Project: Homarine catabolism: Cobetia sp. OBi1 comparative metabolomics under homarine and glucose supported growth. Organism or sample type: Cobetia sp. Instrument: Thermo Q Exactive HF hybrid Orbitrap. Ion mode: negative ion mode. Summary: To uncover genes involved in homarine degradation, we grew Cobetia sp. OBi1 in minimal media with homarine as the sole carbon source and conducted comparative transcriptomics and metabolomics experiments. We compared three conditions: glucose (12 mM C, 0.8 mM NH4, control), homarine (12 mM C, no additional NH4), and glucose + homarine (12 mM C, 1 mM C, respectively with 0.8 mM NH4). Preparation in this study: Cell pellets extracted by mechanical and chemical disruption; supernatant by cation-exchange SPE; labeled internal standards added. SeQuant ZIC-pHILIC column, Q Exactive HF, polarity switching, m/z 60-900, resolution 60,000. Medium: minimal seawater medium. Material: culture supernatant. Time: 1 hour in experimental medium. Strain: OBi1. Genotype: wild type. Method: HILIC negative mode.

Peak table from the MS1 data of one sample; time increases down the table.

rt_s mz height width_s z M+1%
31 149.060 5.9e4 9 - -
32 265.158 8.4e4 15 - -
33 259.074 3.1e5 81 - -
33 227.291 8.4e4 6 - -
33 239.095 6.9e4 11 - -
34 101.035 7.1e4 9 - -
36 65.013 4.5e5 7 - -
36 81.045 3.0e5 8 - -
36 138.066 1.4e5 17 - -
36 167.057 1.2e5 26 - -
36 135.067 1.1e5 13 - -
36 134.071 9.9e4 9 - -
36 125.035 8.3e4 13 - -
37 497.173 1.6e5 56 - -
37 99.925 6.0e4 13 - -
38 212.018 9.8e4 7 - -
38 158.016 9.0e4 24 - -
38 258.922 6.4e4 13 - -
39 120.056 4.9e5 6 - -
39 105.045 4.9e5 4 - -
39 130.040 4.2e5 7 - -
39 148.051 3.4e5 6 - -
39 171.067 3.2e5 6 - -
39 163.062 3.2e5 6 - -
39 131.035 2.7e5 8 - -
39 134.035 2.6e5 8 - -
39 159.067 2.4e5 8 - -
39 90.009 2.2e5 6 - -
39 96.056 2.1e5 7 - -
39 177.078 2.0e5 9 - -
39 93.008 1.9e5 5 - -
39 144.056 1.5e5 7 - -
39 64.000 1.3e5 90 - -
39 108.056 1.3e5 6 - -
39 239.095 7.5e4 15 - -
39 173.046 6.6e4 10 - -
39 93.017 6.3e4 8 - -
41 129.055 8.6e4 39 - -
41 215.083 7.9e4 6 - -
41 146.965 7.0e4 15 - -
42 128.034 1.4e5 15 - -
45 168.050 1.1e5 12 - -
45 322.069 7.7e4 12 - -
46 239.140 1.2e5 81 - -
46 195.906 1.1e5 52 - -
46 149.060 7.0e4 6 - -
47 118.926 6.7e4 13 - -
48 215.082 7.4e4 9 - -
49 474.287 9.4e4 20 - -
52 412.059 6.0e4 6 - -
53 121.051 4.8e5 9 - -
53 134.035 3.2e5 5 - -
53 108.019 2.3e5 6 - -
53 149.046 1.8e5 7 - -
53 160.051 7.9e4 6 - -
53 172.007 7.5e4 7 - -
54 340.204 6.9e4 6 - -
54 124.020 6.2e4 9 - -
55 249.977 3.6e5 88 - -
56 161.083 1.6e5 7 - -
56 82.960 1.2e5 19 - -
56 239.096 6.0e4 11 - -
57 93.019 8.6e4 11 - -
57 114.935 7.5e4 17 - -
58 119.060 1.4e5 7 - -
59 212.131 1.5e5 5 - -
59 227.269 1.0e5 8 - -
59 238.089 8.1e4 36 - -
59 215.083 7.2e4 9 - -
60 125.035 1.1e5 18 - -
60 135.035 9.4e4 32 - -
60 139.937 9.0e4 45 - -
61 326.188 1.5e5 43 - -
61 169.098 1.0e5 52 - -
62 237.124 4.3e5 75 - -
62 63.961 8.8e4 34 - -
62 340.204 7.0e4 6 - -
63 130.040 5.3e5 6 - -
63 111.055 5.2e5 6 - -
63 157.051 5.1e5 5 - -
63 159.067 5.1e5 5 - -
63 110.035 4.9e5 6 - -
63 150.067 4.8e5 6 - -
63 123.055 4.8e5 10 - -
63 138.066 4.6e5 6 - -
63 134.035 4.3e5 6 - -
63 177.078 4.0e5 6 - -
63 173.083 4.0e5 10 - -
63 122.035 3.9e5 6 - -
63 95.024 3.9e5 5 - -
63 124.051 3.9e5 6 - -
63 186.078 3.8e5 16 - -
63 162.067 3.3e5 18 - -
63 96.056 3.2e5 4 - -
63 198.078 3.0e5 6 - -
63 107.024 2.9e5 12 - -
63 175.062 2.8e5 18 - -
63 161.083 2.8e5 8 - -
63 144.056 2.8e5 9 - -
63 121.040 2.7e5 12 - -
